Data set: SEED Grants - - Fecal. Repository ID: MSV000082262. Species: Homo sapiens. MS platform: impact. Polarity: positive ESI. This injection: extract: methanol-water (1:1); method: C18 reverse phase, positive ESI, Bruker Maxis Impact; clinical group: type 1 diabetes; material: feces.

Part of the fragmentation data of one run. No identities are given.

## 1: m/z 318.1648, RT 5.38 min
#Peak m/z,intensity
242.0737,0.49
240.0603,0.04
224.0631,0.36
206.0520,0.21
181.1090,0.08
180.1048,1.00
149.0622,0.06
138.0935,0.07
121.0904,0.05
120.0818,0.05

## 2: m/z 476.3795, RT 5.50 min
#Peak m/z,intensity
476.3812,1.00
474.3092,0.14
473.3018,0.18
359.3011,0.17
163.1505,0.16
149.1356,0.21
135.1174,0.23
121.1023,0.14
118.0876,0.20
109.1025,0.19

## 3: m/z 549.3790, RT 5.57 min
#Peak m/z,intensity
549.3823,0.39
547.3770,1.00
546.3572,0.15
512.3481,0.13
469.3097,0.32
468.3055,0.98
412.2427,0.40
368.2162,0.26
337.1096,0.14
324.1885,0.16

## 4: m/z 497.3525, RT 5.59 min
#Peak m/z,intensity
495.3315,1.00
495.2823,0.77
494.3225,0.55
233.0830,0.69
221.1581,0.67
161.1357,0.80
133.1024,0.61
121.1033,0.72
119.0860,0.53
95.0862,0.51

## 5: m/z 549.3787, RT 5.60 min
#Peak m/z,intensity
549.3854,0.34
547.3835,1.00
546.3592,0.12
512.3489,0.11
469.3102,0.22
468.3055,0.70
412.2437,0.27
368.2163,0.20
324.1891,0.13
125.0985,0.12

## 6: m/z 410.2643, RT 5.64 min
#Peak m/z,intensity
373.2792,0.24
356.2717,0.18
355.2686,0.84
337.2581,0.28
310.2657,0.22
309.2626,1.00
215.1834,0.18
199.1517,0.15
149.1353,0.14
145.1035,0.30

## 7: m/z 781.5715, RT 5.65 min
#Peak m/z,intensity
392.2939,0.13
391.2906,0.47
374.2831,0.29
373.2798,1.00
356.2721,0.22
355.2689,0.81
338.2613,0.05
337.2579,0.18
310.2662,0.11
309.2628,0.45

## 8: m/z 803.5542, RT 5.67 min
#Peak m/z,intensity
605.9069,0.05
605.4047,0.05
431.2830,0.03
415.2790,0.04
414.2762,0.26
413.2727,1.00
412.2603,0.17
411.2571,0.47
410.2643,0.04
373.2795,0.04

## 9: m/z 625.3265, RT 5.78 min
#Peak m/z,intensity
625.3278,1.00
623.3558,0.04
623.0403,0.17
622.0361,0.76
540.0106,0.10
477.9957,0.04
438.2226,0.08
437.2200,0.30
227.1315,0.07
211.0970,0.09

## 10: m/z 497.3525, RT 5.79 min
#Peak m/z,intensity
495.3125,1.00
261.1121,0.66
221.1554,0.80
161.1350,0.79
159.1189,0.66
149.0986,0.90
135.0824,0.71
133.1030,0.75
119.0866,0.63
95.0876,0.71

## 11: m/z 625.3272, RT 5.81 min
#Peak m/z,intensity
625.3278,1.00
623.3554,0.04
623.0394,0.15
622.0367,0.60
540.0114,0.07
438.2212,0.08
437.2203,0.31
227.1310,0.07
211.0973,0.12
189.1160,0.03

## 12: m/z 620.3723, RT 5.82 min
#Peak m/z,intensity
617.3771,0.31
558.0219,0.32
540.0114,0.62
437.2217,0.29
415.2377,0.66
397.2260,0.64
381.1360,0.32
227.1318,1.00
189.1144,0.40
125.0985,0.28

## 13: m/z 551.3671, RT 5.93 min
#Peak m/z,intensity
549.3820,0.57
548.3746,0.45
426.2798,0.16
338.1116,0.17
337.1093,0.16
259.1844,0.38
181.1079,0.12
180.1049,1.00
136.1142,0.57
134.0976,0.09

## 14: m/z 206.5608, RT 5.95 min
#Peak m/z,intensity
198.0204,0.07
197.0150,1.00
179.0046,0.62
160.9947,0.19
150.9868,0.07
117.0045,0.08
106.0399,0.07
105.0359,0.96
95.0517,0.20
77.0403,0.15

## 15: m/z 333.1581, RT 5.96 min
#Peak m/z,intensity
215.0265,0.03
197.0157,0.02
150.0658,0.14
149.0624,1.00
106.0387,0.03
105.0352,0.32

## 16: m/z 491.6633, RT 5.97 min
#Peak m/z,intensity
476.1171,0.09
475.1141,0.34
389.0971,0.10
371.0864,0.15
335.1053,0.14
334.1022,1.00
285.0696,0.10
215.0263,0.11
149.0624,0.68
105.0351,0.44

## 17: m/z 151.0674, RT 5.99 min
#Peak m/z,intensity
149.0626,0.17
106.0397,0.11
105.0368,1.00
96.0541,0.03
95.0504,0.30
78.0433,0.02
77.0400,0.25

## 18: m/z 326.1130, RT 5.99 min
#Peak m/z,intensity
303.0754,0.04
225.0652,0.11
207.0534,0.03
199.0484,0.19
181.0387,0.07
150.0662,0.08
149.0622,1.00
106.0386,0.09
105.0354,0.93
95.0506,0.04

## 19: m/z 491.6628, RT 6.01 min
#Peak m/z,intensity
476.1175,0.10
475.1139,0.34
389.0971,0.10
371.0865,0.14
335.1049,0.15
334.1023,1.00
285.0695,0.10
215.0265,0.11
149.0623,0.67
105.0352,0.44

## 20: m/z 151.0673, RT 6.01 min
#Peak m/z,intensity
149.0624,0.17
106.0399,0.12
105.0368,1.00
96.0541,0.03
95.0504,0.30
78.0432,0.02
77.0399,0.26

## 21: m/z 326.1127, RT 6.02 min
#Peak m/z,intensity
225.0652,0.10
207.0539,0.04
199.0478,0.17
181.0379,0.07
150.0658,0.09
149.0622,1.00
106.0384,0.06
105.0352,0.71
95.0498,0.05
77.0396,0.04

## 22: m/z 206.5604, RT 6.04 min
#Peak m/z,intensity
198.0199,0.09
197.0154,1.00
180.0082,0.06
179.0047,0.54
160.9936,0.31
117.0025,0.10
106.0381,0.05
105.0364,0.98
95.0513,0.13
77.0407,0.13

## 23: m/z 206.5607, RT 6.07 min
#Peak m/z,intensity
197.0143,1.00
180.0075,0.07
179.0046,0.62
160.9931,0.21
117.0032,0.18
106.0384,0.15
105.0368,0.93
95.0506,0.20
84.9586,0.07
77.0400,0.23

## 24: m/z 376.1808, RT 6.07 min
#Peak m/z,intensity
150.0657,0.11
149.0620,1.00
105.0350,0.23

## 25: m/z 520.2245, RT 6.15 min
#Peak m/z,intensity
518.3260,0.04
517.3826,0.03
517.3212,0.09
337.1324,0.05
193.0883,0.07
184.0762,0.09
150.0655,0.11
149.0621,1.00
105.0349,0.10
99.0454,0.02

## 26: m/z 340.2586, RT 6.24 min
#Peak m/z,intensity
340.2604,0.09
338.2412,0.07
338.1137,1.00
337.1060,0.11
163.0796,0.29
149.1351,0.07
133.1031,0.08
121.1001,0.06
105.0709,0.07
105.0355,0.47

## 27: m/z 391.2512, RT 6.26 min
#Peak m/z,intensity
391.2514,1.00
389.2333,0.22
259.0885,0.09
233.0747,0.20
149.0619,0.28
147.1185,0.11
145.1040,0.10
133.1021,0.09
131.0875,0.11
105.0341,0.13

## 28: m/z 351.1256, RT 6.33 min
#Peak m/z,intensity
351.1250,1.00
349.3275,0.03
349.2034,0.04
311.1958,0.05
247.1563,0.03
165.0930,0.06
147.1176,0.04
119.0871,0.04
105.0710,0.04
81.0714,0.03

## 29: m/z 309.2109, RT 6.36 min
#Peak m/z,intensity
291.2843,0.08
207.1411,0.05
194.1295,0.11
193.1254,1.00
179.1094,0.06
142.1620,0.04
133.1030,0.03
123.0457,0.14
93.0723,0.04
81.0363,0.03

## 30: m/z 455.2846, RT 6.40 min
#Peak m/z,intensity
315.2846,0.03
314.2827,0.23
313.2784,1.00
283.2881,0.03
282.2838,0.15
239.2403,0.03
173.0238,0.03
155.0126,0.22
98.9851,0.07
95.0864,0.03

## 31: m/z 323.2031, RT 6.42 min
#Peak m/z,intensity
305.3022,0.04
211.0770,0.04
155.0127,0.14
138.0059,0.04
137.0020,1.00
109.0058,0.13

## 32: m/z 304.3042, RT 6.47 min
#Peak m/z,intensity
304.3042,0.90
288.2004,0.17
260.2035,0.08
254.2897,0.09
213.2441,0.11
212.2405,1.00
105.0366,0.07
95.0858,0.05
92.0604,0.10
91.0557,0.95

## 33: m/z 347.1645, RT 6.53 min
#Peak m/z,intensity
347.1633,0.21
291.1016,0.13
235.0352,0.12
215.0230,0.12
197.0150,0.15
165.0849,0.13
164.0813,0.28
163.0775,0.25
106.0387,0.27
105.0351,1.00

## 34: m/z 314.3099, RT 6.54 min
#Peak m/z,intensity
298.3155,0.04
296.2985,0.12
278.2891,0.04
268.3015,0.03
266.2891,0.05
150.0652,0.11
149.0617,1.00
106.0386,0.04
105.0348,0.39
81.0697,0.02

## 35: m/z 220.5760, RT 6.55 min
#Peak m/z,intensity
217.0379,0.05
215.0256,1.00
198.0187,0.06
197.0152,0.73
179.0050,0.43
160.9930,0.21
106.0393,0.09
105.0357,0.67
95.0506,0.12
77.0401,0.18

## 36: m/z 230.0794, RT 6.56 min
#Peak m/z,intensity
216.0266,0.05
215.0258,1.00
197.0155,0.75
184.0056,0.02
179.0051,0.42
160.9935,0.19
106.0401,0.03
105.0350,0.69
95.0498,0.10
77.0399,0.08

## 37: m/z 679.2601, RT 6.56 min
#Peak m/z,intensity
676.4113,0.02
366.1443,0.15
365.1409,0.62
339.1153,0.02
338.1128,0.22
337.1094,1.00
335.1943,0.02

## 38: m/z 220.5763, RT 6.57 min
#Peak m/z,intensity
216.0307,0.05
215.0267,1.00
198.0209,0.05
197.0149,0.67
179.0041,0.35
160.9942,0.20
106.0390,0.07
105.0354,0.71
95.0501,0.12
77.0402,0.05

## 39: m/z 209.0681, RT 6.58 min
#Peak m/z,intensity
198.0179,0.04
197.0157,0.36
179.0055,0.24
160.9933,0.07
149.0629,0.25
117.0039,0.06
105.0355,1.00
95.0509,0.21
84.9562,0.04
77.0390,0.08

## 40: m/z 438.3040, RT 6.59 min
#Peak m/z,intensity
438.3034,0.10
420.2929,0.04
364.2666,0.08
285.3039,0.04
284.2987,0.23
267.2915,0.25
266.2881,1.00
155.0129,0.08
105.0343,0.04
84.0821,0.03

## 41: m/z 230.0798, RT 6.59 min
#Peak m/z,intensity
216.0282,0.04
215.0260,1.00
198.0177,0.02
197.0152,0.75
179.0046,0.41
160.9941,0.20
106.0390,0.04
105.0353,0.67
95.0496,0.11
77.0387,0.08

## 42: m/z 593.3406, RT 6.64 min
#Peak m/z,intensity
305.1903,0.02
303.1647,0.02
302.1628,0.21
301.1594,1.00
299.1438,0.04
181.1081,0.04
180.1049,0.37

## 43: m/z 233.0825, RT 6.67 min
#Peak m/z,intensity
216.0292,0.11
215.0264,1.00
198.0189,0.08
197.0156,0.80
179.0041,0.47
160.9943,0.21
106.0393,0.07
105.0355,0.73
95.0502,0.10
77.0406,0.08

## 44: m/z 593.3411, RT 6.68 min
#Peak m/z,intensity
303.1671,0.02
302.1628,0.21
301.1597,1.00
181.1083,0.04
180.1050,0.34

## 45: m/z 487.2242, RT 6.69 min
#Peak m/z,intensity
367.1601,0.40
363.1285,0.23
349.1487,0.20
345.1165,0.21
302.1629,0.22
301.1593,1.00
289.1586,0.46
242.0742,0.18
229.1377,0.20
180.1046,0.61

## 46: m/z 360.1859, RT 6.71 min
#Peak m/z,intensity
215.0261,0.06
197.0155,0.04
179.0050,0.02
164.0817,0.10
163.0781,1.00
106.0383,0.07
105.0350,0.91

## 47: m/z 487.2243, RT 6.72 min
#Peak m/z,intensity
427.1110,0.26
367.1597,0.39
363.1283,0.27
349.1482,0.22
345.1174,0.22
301.1591,1.00
289.1592,0.54
180.1044,0.52
163.0780,0.24
105.0357,0.20

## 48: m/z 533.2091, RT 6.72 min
#Peak m/z,intensity
521.1554,0.30
504.1479,0.30
503.1445,0.91
399.1176,0.49
362.1331,0.89
301.1144,0.30
215.0259,0.14
164.0812,0.13
163.0780,1.00
105.0350,0.91

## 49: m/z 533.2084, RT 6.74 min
#Peak m/z,intensity
521.1552,0.30
504.1476,0.29
503.1448,0.92
400.1204,0.14
399.1173,0.52
381.1067,0.14
362.1335,0.91
301.1143,0.33
163.0780,1.00
105.0350,0.86

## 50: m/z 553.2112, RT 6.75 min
#Peak m/z,intensity
553.2115,1.00
551.3360,0.03
550.3848,0.02
432.1781,0.03
431.1732,0.17
334.1030,0.03
333.0998,0.18
163.0791,0.05
106.0511,0.02
105.0359,0.03

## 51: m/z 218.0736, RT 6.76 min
#Peak m/z,intensity
215.0256,1.00
197.0145,0.58
179.0054,0.32
160.9942,0.20
150.9869,0.07
117.0024,0.05
106.0382,0.05
105.0362,0.70
95.0514,0.13
77.0386,0.08

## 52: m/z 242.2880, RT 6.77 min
#Peak m/z,intensity
242.2879,0.12
239.0358,0.07
216.0283,0.10
215.0267,1.00
197.0157,0.54
179.0041,0.37
160.9942,0.14
106.0397,0.06
105.0358,0.63
95.0501,0.06

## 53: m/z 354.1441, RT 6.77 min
#Peak m/z,intensity
199.0463,0.12
197.0127,0.04
181.0363,0.02
164.0810,0.04
163.0782,0.27
121.1043,0.03
106.0373,0.06
105.0735,0.03
105.0352,1.00
95.0874,0.04

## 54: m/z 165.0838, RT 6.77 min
#Peak m/z,intensity
106.0399,0.09
105.0363,1.00
96.0533,0.02
95.0505,0.31
77.0397,0.24

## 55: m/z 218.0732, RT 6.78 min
#Peak m/z,intensity
215.0260,1.00
214.9959,0.08
197.0148,0.81
179.0052,0.38
168.9950,0.09
160.9931,0.20
117.0030,0.08
105.0345,0.84
95.0503,0.13
77.0402,0.13

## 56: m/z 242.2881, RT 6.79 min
#Peak m/z,intensity
242.2884,0.09
216.0307,0.16
215.0261,1.00
197.0152,0.64
179.0048,0.36
163.0772,0.06
160.9920,0.18
106.0411,0.10
105.0354,0.62
95.0507,0.09

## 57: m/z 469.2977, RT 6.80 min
#Peak m/z,intensity
427.1151,0.05
399.1187,0.06
229.0508,0.04
215.0242,0.04
173.0236,0.07
163.0779,0.08
156.0177,0.03
155.0131,1.00
105.0351,0.07
98.9855,0.34

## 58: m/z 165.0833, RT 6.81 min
#Peak m/z,intensity
163.0786,0.02
106.0396,0.07
105.0366,1.00
95.0503,0.31
77.0399,0.22

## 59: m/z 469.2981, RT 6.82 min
#Peak m/z,intensity
427.1086,0.04
399.1171,0.03
229.0509,0.05
215.0249,0.04
173.0244,0.10
163.0790,0.06
156.0167,0.06
155.0128,1.00
105.0346,0.04
98.9850,0.29

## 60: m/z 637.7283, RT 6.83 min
#Peak m/z,intensity
451.2359,0.39
407.2084,0.39
365.1406,0.48
355.2192,0.43
337.2095,0.96
247.2093,0.54
177.1144,0.57
144.0792,0.47
133.0876,1.00
89.0606,0.58
